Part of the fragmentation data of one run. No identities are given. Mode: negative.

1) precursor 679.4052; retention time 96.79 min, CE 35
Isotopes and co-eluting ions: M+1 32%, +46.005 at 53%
Peak m/z,abundance
211.114,130
235.191,45
249.274,113
253.065,48
277.288,1000
401.297,282
415.353,73
419.271,176
429.312,95
447.154,63
513.160,204
621.498,43
635.180,160
660.753,30
661.787,54

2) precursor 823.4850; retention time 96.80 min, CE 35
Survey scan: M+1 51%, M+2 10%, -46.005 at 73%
Peak m/z,abundance
273.008,159
277.163,602
327.940,264
419.267,397
490.714,222
537.910,331
605.915,149
653.433,213
661.700,169
667.587,169
707.689,159
726.279,462
735.145,238
763.407,1000
777.558,245
779.244,557
786.655,451
787.784,524

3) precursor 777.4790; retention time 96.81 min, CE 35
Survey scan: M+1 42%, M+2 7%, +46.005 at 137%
Peak m/z,abundance
291.132,1000
295.367,201
309.315,342
349.023,207
467.538,248
508.837,234
527.012,556
692.808,218
699.738,250
701.086,291
712.881,682
717.655,271
731.580,324
732.716,242
738.073,332
741.680,695
757.144,565
759.680,539

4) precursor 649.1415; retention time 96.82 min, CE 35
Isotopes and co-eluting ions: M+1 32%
Peak m/z,abundance
295.261,44
366.207,50
475.583,86
519.432,104
542.130,41
543.578,83
551.426,70
564.049,108
567.401,73
569.045,40
581.164,155
589.577,54
605.182,1000
605.806,85
613.150,65
630.383,103
631.480,175
633.666,66

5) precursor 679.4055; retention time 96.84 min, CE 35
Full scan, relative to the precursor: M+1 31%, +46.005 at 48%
Peak m/z,abundance
211.115,140
249.224,85
253.065,67
277.324,1000
401.310,181
419.292,141
429.226,50
447.268,93
512.996,122
615.002,33
633.309,47
635.272,105
660.591,37
661.615,42

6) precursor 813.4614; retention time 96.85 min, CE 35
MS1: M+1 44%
Peak m/z,abundance
227.102,87
283.205,34
532.757,75
533.439,442
534.592,198
535.334,1000
559.432,231
561.322,524
563.397,177
564.299,73
579.465,38
712.985,54
729.112,35
745.503,201
753.545,35
792.906,138
793.798,36
795.930,44

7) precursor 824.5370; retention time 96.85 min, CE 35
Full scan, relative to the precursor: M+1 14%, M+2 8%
Peak m/z,abundance
764.453,1000
788.702,45
806.236,34

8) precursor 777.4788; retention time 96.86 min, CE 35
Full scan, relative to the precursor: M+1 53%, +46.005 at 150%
Peak m/z,abundance
249.162,266
291.277,1000
309.187,257
469.025,308
485.406,268
526.950,609
617.737,201
633.432,324
675.685,151
684.373,273
713.163,403
719.621,159
733.026,335
738.927,207
747.151,156
759.604,953
760.664,318
761.644,164

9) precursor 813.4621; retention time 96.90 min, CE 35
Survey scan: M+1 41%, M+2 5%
Peak m/z,abundance
291.203,68
533.192,658
534.409,146
535.345,1000
536.299,72
559.439,202
560.587,179
561.432,652
562.747,56
563.456,215
564.341,95
735.499,128
745.428,143
752.227,72
753.440,77
792.954,115
793.953,121
795.523,112

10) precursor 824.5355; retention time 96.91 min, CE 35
Peak m/z,abundance
279.272,55
763.847,154
764.465,1000
778.888,68
788.482,56

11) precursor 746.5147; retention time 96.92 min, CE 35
Peak m/z,abundance
255.307,664
256.148,162
279.281,1000
280.275,303
342.308,545
415.269,168
416.408,97
483.075,72
484.151,69
489.332,137
507.336,139
508.395,95
509.339,168
510.340,88
584.536,104
681.942,107
702.837,52
728.564,52

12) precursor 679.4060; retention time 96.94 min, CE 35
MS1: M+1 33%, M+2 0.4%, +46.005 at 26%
Peak m/z,abundance
211.239,153
234.980,42
253.154,73
277.272,1000
278.251,407
281.040,57
401.308,355
402.275,141
419.183,172
420.184,74
447.362,47
448.219,46
512.911,48
514.321,108
634.349,45
635.971,105
661.546,119
662.461,58

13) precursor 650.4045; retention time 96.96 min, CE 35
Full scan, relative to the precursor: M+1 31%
Peak m/z,abundance
215.181,1000
314.865,31
394.154,48
452.406,504
587.852,81
591.376,46
603.871,35
605.727,99
606.366,290
631.587,107
632.384,63

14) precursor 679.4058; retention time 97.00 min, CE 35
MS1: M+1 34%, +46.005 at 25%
Peak m/z,abundance
211.142,60
234.846,36
253.231,71
277.248,1000
278.241,446
401.204,206
402.180,149
419.328,164
420.281,75
429.226,93
447.098,107
513.258,100
514.159,118
636.359,88
661.732,113
662.695,62

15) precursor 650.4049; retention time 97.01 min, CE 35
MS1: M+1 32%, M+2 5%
Peak m/z,abundance
215.165,1000
255.277,879
394.227,47
397.346,37
412.210,31
434.260,47
452.394,464
533.896,39
545.252,39
587.600,45
589.580,55
591.664,59
596.378,36
605.548,149
606.242,280
613.904,84
631.550,87
632.744,32

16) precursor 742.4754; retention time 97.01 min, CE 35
Peak m/z,abundance
277.263,147
278.302,67
412.375,32
413.282,39
505.288,1000
506.439,617

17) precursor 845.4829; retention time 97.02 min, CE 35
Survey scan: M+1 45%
Peak m/z,abundance
535.538,50
553.510,132
681.479,67
699.541,1000
781.045,244

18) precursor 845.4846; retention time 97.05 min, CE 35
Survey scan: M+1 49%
Peak m/z,abundance
535.538,59
553.542,161
681.397,40
699.556,1000
781.037,166

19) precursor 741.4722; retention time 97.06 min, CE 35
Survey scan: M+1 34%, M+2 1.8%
Peak m/z,abundance
277.226,159
278.289,37
412.260,46
505.251,1000
506.264,463

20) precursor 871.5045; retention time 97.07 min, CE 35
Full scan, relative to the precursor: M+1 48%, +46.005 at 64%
Peak m/z,abundance
280.340,437
287.085,338
379.100,489
397.224,586
398.336,748
586.317,226
591.261,1000
592.307,565
610.068,407
623.470,237
629.892,291
659.935,415
678.239,528
788.433,371
812.403,795
826.362,708
836.673,232
852.862,268

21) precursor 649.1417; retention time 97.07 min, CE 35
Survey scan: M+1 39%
Peak m/z,abundance
305.230,51
397.225,33
412.133,38
441.853,36
537.453,34
581.354,52
587.569,60
589.061,37
589.990,38
591.094,75
591.763,45
594.618,31
603.521,48
605.097,1000
628.832,32
631.287,162
644.632,34

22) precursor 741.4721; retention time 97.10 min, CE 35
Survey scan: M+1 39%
Peak m/z,abundance
277.319,141
505.338,1000

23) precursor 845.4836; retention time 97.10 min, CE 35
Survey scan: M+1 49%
Peak m/z,abundance
553.398,67
554.574,119
682.578,39
699.565,337
700.582,1000
782.063,47

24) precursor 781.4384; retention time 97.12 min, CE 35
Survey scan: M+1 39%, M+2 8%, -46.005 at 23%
Peak m/z,abundance
221.233,62
239.084,36
277.215,135
457.282,81
475.165,76
615.129,33
681.091,32
717.199,66
734.891,132
735.528,1000
737.632,46
753.044,37
762.684,90
763.523,109

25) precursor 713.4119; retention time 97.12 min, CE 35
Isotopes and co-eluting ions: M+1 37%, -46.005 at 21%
Peak m/z,abundance
253.238,114
255.256,76
279.335,443
281.107,64
431.105,53
450.212,78
459.096,83
460.271,92
483.240,70
513.170,77
540.326,53
541.268,76
652.704,78
667.169,1000
668.846,110
692.741,71
694.188,77
695.271,109

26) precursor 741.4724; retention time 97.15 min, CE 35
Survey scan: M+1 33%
Peak m/z,abundance
277.315,119
279.267,48
505.281,1000

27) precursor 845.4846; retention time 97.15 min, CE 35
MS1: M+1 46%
Peak m/z,abundance
535.452,33
536.492,51
553.677,101
554.480,120
682.581,63
699.491,382
700.556,1000
782.014,49

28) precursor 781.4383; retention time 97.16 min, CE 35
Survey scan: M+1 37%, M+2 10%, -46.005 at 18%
Peak m/z,abundance
221.071,32
277.157,115
455.453,34
457.288,93
475.427,32
717.388,74
735.494,1000
762.321,67
763.751,114

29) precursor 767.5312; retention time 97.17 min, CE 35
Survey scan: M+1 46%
Peak m/z,abundance
277.274,75
279.253,1000
487.446,387
505.282,601
511.189,158
529.284,884
535.604,105
606.460,76
649.751,87
678.959,66
707.186,124
721.234,117
729.671,61
731.061,94
732.864,132
749.031,152
749.687,107
755.584,73

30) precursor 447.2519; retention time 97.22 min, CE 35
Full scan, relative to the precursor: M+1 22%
Peak m/z,abundance
279.303,1000

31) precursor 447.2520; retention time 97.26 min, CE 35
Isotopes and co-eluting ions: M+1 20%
Peak m/z,abundance
211.019,56
279.264,1000
429.347,46

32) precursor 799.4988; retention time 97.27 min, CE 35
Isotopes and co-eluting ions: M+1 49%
Peak m/z,abundance
413.321,513
431.408,340
487.360,970
505.460,1000
611.398,32
721.397,31
738.511,49
739.609,35
753.150,69

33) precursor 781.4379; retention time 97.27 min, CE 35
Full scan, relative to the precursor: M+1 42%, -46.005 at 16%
Peak m/z,abundance
221.072,43
277.183,147
456.766,90
476.402,54
513.992,47
637.919,30
677.746,34
692.772,51
718.543,118
736.438,1000
738.595,59
746.400,83
763.858,122
764.734,140

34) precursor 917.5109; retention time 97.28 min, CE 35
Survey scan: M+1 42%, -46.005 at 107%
Peak m/z,abundance
668.335,184
732.720,282
772.602,284
786.221,260
813.508,395
820.619,242
870.008,507
873.586,164
882.056,1000

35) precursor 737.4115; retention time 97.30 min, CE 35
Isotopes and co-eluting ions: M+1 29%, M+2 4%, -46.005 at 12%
Peak m/z,abundance
277.274,48
279.294,40
475.366,39
476.461,30
513.225,38
691.207,1000
692.235,60
716.801,36
718.937,63
719.710,43

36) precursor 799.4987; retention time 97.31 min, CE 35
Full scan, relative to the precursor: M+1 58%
Peak m/z,abundance
311.263,37
413.296,456
431.307,329
469.331,38
487.375,1000
505.372,892
738.676,45
739.488,66
781.321,63

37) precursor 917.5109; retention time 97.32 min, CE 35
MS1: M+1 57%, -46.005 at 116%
Peak m/z,abundance
365.176,256
383.392,255
444.152,237
586.146,162
695.155,272
701.664,184
735.539,256
756.509,256
789.470,528
796.235,331
801.051,307
872.318,199
874.172,435
882.794,405
892.817,350
899.053,180
900.712,1000
901.676,257

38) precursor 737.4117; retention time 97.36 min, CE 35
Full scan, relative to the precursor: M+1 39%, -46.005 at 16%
Peak m/z,abundance
277.345,94
279.282,53
475.344,33
579.382,42
679.307,30
691.205,1000
719.404,86

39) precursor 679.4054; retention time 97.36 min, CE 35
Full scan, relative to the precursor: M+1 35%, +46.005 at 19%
Peak m/z,abundance
211.258,512
249.268,248
277.335,1000
401.135,233
429.250,204
443.472,211
447.184,581
475.329,98
513.007,177
561.741,181
604.938,210
605.740,124
617.762,89
619.583,169
633.197,315
635.220,439
660.438,179
661.301,468

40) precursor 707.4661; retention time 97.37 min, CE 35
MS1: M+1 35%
Peak m/z,abundance
277.272,821
279.252,1000
302.301,60
445.210,145
447.408,119
475.413,40
523.541,91
591.801,49
621.097,62
645.730,66
647.706,46
661.678,46
667.233,39
671.584,40
677.521,66
687.129,97
688.900,176
689.699,169

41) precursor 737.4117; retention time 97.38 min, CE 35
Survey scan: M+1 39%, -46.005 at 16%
Peak m/z,abundance
239.983,49
277.297,62
279.336,227
456.252,53
513.353,43
536.627,52
556.319,57
592.281,53
617.027,54
648.735,53
677.305,79
678.193,87
679.088,56
691.518,374
692.311,1000
693.952,52
719.688,278
720.806,173

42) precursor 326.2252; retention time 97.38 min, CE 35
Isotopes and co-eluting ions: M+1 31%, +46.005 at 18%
Peak m/z,abundance
135.046,1000
174.035,143
175.126,170
182.993,635
184.081,281
185.140,170
189.080,146
196.910,42
204.145,46
239.203,46
242.195,282
257.271,191
262.257,61
269.257,33
281.325,143
282.165,61
307.295,73
308.193,75

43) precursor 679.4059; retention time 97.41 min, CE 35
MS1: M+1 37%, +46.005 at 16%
Peak m/z,abundance
211.171,336
249.234,273
277.255,602
400.839,83
415.447,151
429.356,364
443.452,93
447.277,394
512.929,96
563.130,99
592.911,89
605.168,172
619.697,160
621.731,93
633.021,171
635.197,1000
660.722,447
661.595,408

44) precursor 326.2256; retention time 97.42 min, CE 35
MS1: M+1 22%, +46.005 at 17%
Peak m/z,abundance
135.063,1000
136.030,43
171.198,46
174.025,315
175.019,280
183.029,627
183.916,303
185.065,214
186.053,41
189.061,306
198.998,52
242.113,360
257.134,333
258.274,120
261.088,41
262.266,65
268.182,43
308.773,76

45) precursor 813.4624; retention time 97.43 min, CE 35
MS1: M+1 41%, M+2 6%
Peak m/z,abundance
226.959,98
292.960,63
493.000,45
533.329,523
535.082,1000
536.246,138
553.135,71
559.421,171
560.577,110
561.480,325
563.358,310
564.383,49
578.936,74
579.553,65
659.557,47
745.242,143
793.023,196
794.609,66

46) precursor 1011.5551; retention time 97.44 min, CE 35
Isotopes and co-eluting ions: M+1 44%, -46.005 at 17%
Peak m/z,abundance
417.331,445
526.112,362
733.435,309
810.849,761
874.757,282
927.203,694
945.149,1000
952.667,392
967.473,383
970.769,515
981.001,282
983.414,389
994.656,974
1004.261,176

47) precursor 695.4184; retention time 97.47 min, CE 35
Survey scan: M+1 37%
Peak m/z,abundance
279.201,330
393.464,116
441.454,99
443.315,74
503.568,78
621.589,86
624.340,75
626.599,89
627.305,225
630.905,1000
632.959,143
634.885,130
650.711,172
651.592,91
664.540,73
675.045,149
676.693,214
677.712,172

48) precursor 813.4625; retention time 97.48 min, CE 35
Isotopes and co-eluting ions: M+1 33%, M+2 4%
Peak m/z,abundance
227.166,68
392.794,49
493.144,43
531.310,52
533.337,660
534.339,192
535.351,1000
536.183,58
559.411,209
560.455,59
561.392,360
562.577,52
563.315,113
745.359,301
753.520,40
792.823,98
793.438,34
795.621,83

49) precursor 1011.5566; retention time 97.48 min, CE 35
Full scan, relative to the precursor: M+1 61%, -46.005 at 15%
Peak m/z,abundance
503.489,193
754.906,216
792.784,496
826.571,319
839.319,194
893.787,266
967.213,678
967.860,303
969.485,339
971.041,604
979.586,298
991.069,1000

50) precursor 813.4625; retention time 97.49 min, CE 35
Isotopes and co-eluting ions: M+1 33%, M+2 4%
Peak m/z,abundance
226.969,86
484.200,101
535.342,1000
536.584,475
537.455,760
555.300,138
559.611,70
561.227,703
563.436,387
564.800,201
581.467,55
613.225,52
679.419,109
713.544,95
731.465,67
761.210,95
771.537,87
775.201,132

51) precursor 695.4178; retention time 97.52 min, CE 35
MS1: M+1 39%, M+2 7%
Peak m/z,abundance
279.229,44
283.290,38
393.444,53
461.255,97
547.241,57
591.467,42
595.614,75
607.734,52
615.112,89
630.948,1000
633.585,86
651.386,144
658.962,121
661.167,51
667.352,63
671.782,45
676.758,122
677.617,181

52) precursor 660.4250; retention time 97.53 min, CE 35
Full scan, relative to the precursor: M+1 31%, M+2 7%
Peak m/z,abundance
201.111,1000
236.098,58
279.210,785
398.407,42
470.298,35
476.226,409
486.366,33
554.911,77
575.071,31
585.662,38
591.905,98
599.639,31
614.251,58
615.644,74
616.572,43
624.260,42
642.442,126
643.374,79

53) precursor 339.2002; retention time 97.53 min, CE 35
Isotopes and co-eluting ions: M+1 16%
Peak m/z,abundance
170.042,33
183.035,1000
184.100,724
197.101,80
211.192,32
239.160,31
295.297,224
321.210,307

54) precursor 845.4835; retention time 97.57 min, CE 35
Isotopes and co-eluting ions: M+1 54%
Peak m/z,abundance
535.454,36
553.486,160
681.609,71
699.409,1000
781.043,115

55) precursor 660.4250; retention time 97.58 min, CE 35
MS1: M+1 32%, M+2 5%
Peak m/z,abundance
201.108,631
279.251,1000
380.122,32
476.285,320
559.099,42
598.798,31
601.298,35
641.793,39
643.268,35
645.037,75

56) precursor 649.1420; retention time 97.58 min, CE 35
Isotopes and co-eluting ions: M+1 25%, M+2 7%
Peak m/z,abundance
212.992,50
293.324,53
311.369,41
424.919,57
547.608,33
561.556,53
565.204,50
567.875,32
575.061,35
581.443,73
587.774,37
594.940,76
602.395,53
605.211,1000
621.568,46
629.114,40
630.380,57
631.604,353

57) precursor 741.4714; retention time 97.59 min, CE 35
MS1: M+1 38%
Peak m/z,abundance
277.240,131
278.288,105
279.290,34
412.246,88
505.300,1000
506.356,704

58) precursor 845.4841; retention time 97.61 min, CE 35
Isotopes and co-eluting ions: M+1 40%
Peak m/z,abundance
535.500,40
553.513,151
681.458,52
699.462,1000
780.933,62

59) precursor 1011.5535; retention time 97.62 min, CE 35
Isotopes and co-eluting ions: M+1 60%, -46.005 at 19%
Peak m/z,abundance
499.374,948
593.188,245
623.858,761
636.421,329
834.109,448
874.755,202
878.522,488
936.746,538
966.448,371
968.149,371
991.785,283
992.727,1000
1009.766,392

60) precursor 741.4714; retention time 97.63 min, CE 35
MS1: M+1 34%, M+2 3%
Peak m/z,abundance
278.344,56
412.202,88
413.359,34
505.285,1000
506.347,695

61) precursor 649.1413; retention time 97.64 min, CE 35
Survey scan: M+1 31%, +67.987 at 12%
Peak m/z,abundance
212.888,90
283.323,49
399.421,32
452.394,105
463.544,34
551.439,45
586.577,44
587.885,55
591.520,62
593.501,34
594.305,52
603.518,89
605.230,1000
621.624,44
630.667,162
631.590,160

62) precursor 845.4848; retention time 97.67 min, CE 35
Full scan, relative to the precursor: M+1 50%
Peak m/z,abundance
535.444,44
553.487,106
554.547,142
681.692,34
682.497,64
699.681,588
700.503,1000

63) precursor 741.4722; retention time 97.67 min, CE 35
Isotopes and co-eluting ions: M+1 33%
Peak m/z,abundance
277.229,134
505.230,1000

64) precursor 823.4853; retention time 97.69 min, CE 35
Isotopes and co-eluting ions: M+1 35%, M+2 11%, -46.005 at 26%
Peak m/z,abundance
279.170,486
311.245,136
437.368,212
537.636,164
591.850,118
609.666,188
654.024,187
679.231,109
739.349,221
756.666,287
760.811,192
763.276,387
777.207,440
778.760,130
787.496,1000
791.735,187
803.187,151
805.572,483

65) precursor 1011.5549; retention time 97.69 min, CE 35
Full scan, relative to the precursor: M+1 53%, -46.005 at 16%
Peak m/z,abundance
293.110,77
323.382,76
335.316,92
420.473,145
443.015,257
699.662,156
725.530,84
834.360,108
926.309,92
935.640,83
970.608,178
993.244,1000
993.908,128
994.937,184
1009.849,84

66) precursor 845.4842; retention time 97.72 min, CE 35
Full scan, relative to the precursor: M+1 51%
Peak m/z,abundance
535.416,36
536.550,42
553.516,114
554.606,155
682.572,79
699.664,649
700.502,1000

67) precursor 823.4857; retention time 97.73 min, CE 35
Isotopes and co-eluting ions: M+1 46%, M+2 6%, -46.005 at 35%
Peak m/z,abundance
279.193,304
401.358,244
405.098,244
461.240,220
523.447,205
633.705,224
637.637,255
699.133,510
722.185,323
739.205,285
763.389,317
777.048,850
779.173,388
786.624,463
787.605,1000
804.895,797
805.723,608
806.347,206

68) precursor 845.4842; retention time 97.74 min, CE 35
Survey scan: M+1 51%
Peak m/z,abundance
537.370,35
553.477,32
554.461,105
555.599,101
682.380,43
683.303,93
699.445,147
700.667,477
701.518,1000

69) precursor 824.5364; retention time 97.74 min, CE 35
Peak m/z,abundance
764.418,1000
788.456,41
806.902,31

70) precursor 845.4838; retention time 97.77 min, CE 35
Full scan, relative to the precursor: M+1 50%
Peak m/z,abundance
536.450,30
537.589,33
553.548,43
554.456,132
555.484,119
683.523,48
699.670,131
700.699,589
701.584,1000

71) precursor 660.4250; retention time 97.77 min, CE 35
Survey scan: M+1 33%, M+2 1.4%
Peak m/z,abundance
201.186,880
279.231,1000
280.321,524
368.967,35
458.203,53
459.129,91
476.271,321
477.440,331
481.269,48
555.149,42
571.469,45
577.626,36
598.623,37
615.488,55
617.513,191
643.343,333
644.431,60
646.118,33

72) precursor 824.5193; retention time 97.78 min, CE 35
Peak m/z,abundance
494.515,33
764.383,1000
778.572,38
788.662,78
805.256,38

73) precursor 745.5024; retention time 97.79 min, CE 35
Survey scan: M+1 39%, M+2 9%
Peak m/z,abundance
255.315,552
279.241,1000
280.246,260
326.333,242
342.285,64
391.232,49
415.228,235
416.349,71
466.226,41
489.348,73
507.419,78
508.419,85
509.355,139
584.531,137
599.625,39
682.076,149
700.085,44
728.014,70

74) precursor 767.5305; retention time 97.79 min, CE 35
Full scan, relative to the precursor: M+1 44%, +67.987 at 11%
Peak m/z,abundance
249.246,123
255.302,858
277.238,55
279.240,853
487.312,307
496.952,73
505.390,1000
511.054,78
511.682,81
521.314,61
529.271,482
577.205,98
625.733,55
683.467,148
699.280,78
707.031,218
724.938,67
749.540,583

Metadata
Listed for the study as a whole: Petroselinum crispum, blank sample
Mass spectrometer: LTQ-FT (Thermo Fisher Scientific)
This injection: cultivar: Paramount; organism: Petroselinum crispum; treatment: greenhouse grown, 34S labeled
Study: LC-MS analysis of parsley
Repository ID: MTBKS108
